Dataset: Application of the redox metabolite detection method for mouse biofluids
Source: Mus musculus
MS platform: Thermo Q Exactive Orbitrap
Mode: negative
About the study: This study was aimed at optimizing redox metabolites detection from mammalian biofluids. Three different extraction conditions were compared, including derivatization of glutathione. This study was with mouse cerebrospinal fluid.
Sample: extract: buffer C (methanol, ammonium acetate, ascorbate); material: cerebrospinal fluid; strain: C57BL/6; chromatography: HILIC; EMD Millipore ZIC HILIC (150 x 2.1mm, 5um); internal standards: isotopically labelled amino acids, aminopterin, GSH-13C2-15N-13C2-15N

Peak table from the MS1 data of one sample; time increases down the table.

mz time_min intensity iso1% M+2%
332.897 14.52 2.4e4 - -
296.883 14.52 2.1e4 - -
154.999 14.52 2.0e4 - -
373.039 14.54 2.1e4 - -
232.937 14.57 2.1e4 - -
169.087 14.59 3.7e4 - -
134.047 14.64 2.7e4 - -
305.212 14.64 2.1e4 - -
197.155 14.64 2.0e4 - -
195.086 14.67 4.8e4 - -
220.147 14.67 4.4e4 - -
319.048 14.67 3.2e4 - -
169.098 14.67 2.3e4 - -
234.945 14.67 1.9e4 - -
235.079 14.69 2.5e4 - -
245.087 14.69 2.5e4 - -
178.060 14.69 2.4e4 - -
151.051 14.69 2.0e4 - -
198.990 14.72 2.6e4 - -
133.066 14.72 2.1e4 - -
130.087 14.72 2.0e4 - -
394.965 14.74 1.5e5 - -
332.063 14.74 1.2e5 12 -
359.043 14.74 1.2e5 - -
373.039 14.74 1.2e5 - -
351.057 14.74 1.1e5 - -
197.007 14.74 5.9e4 - -
319.048 14.74 4.5e4 - -
138.094 14.74 3.6e4 - -
167.038 14.74 3.0e4 - -
203.020 14.74 2.6e4 - -
358.047 14.74 2.4e4 - -
130.051 14.74 2.4e4 - -
302.052 14.74 2.3e4 - -
158.976 14.74 2.0e4 - -
360.889 14.74 1.9e4 - -
205.095 14.77 5.1e4 - -
131.083 14.77 4.7e4 - -
212.075 14.77 2.3e4 - -
142.981 14.77 2.1e4 - -
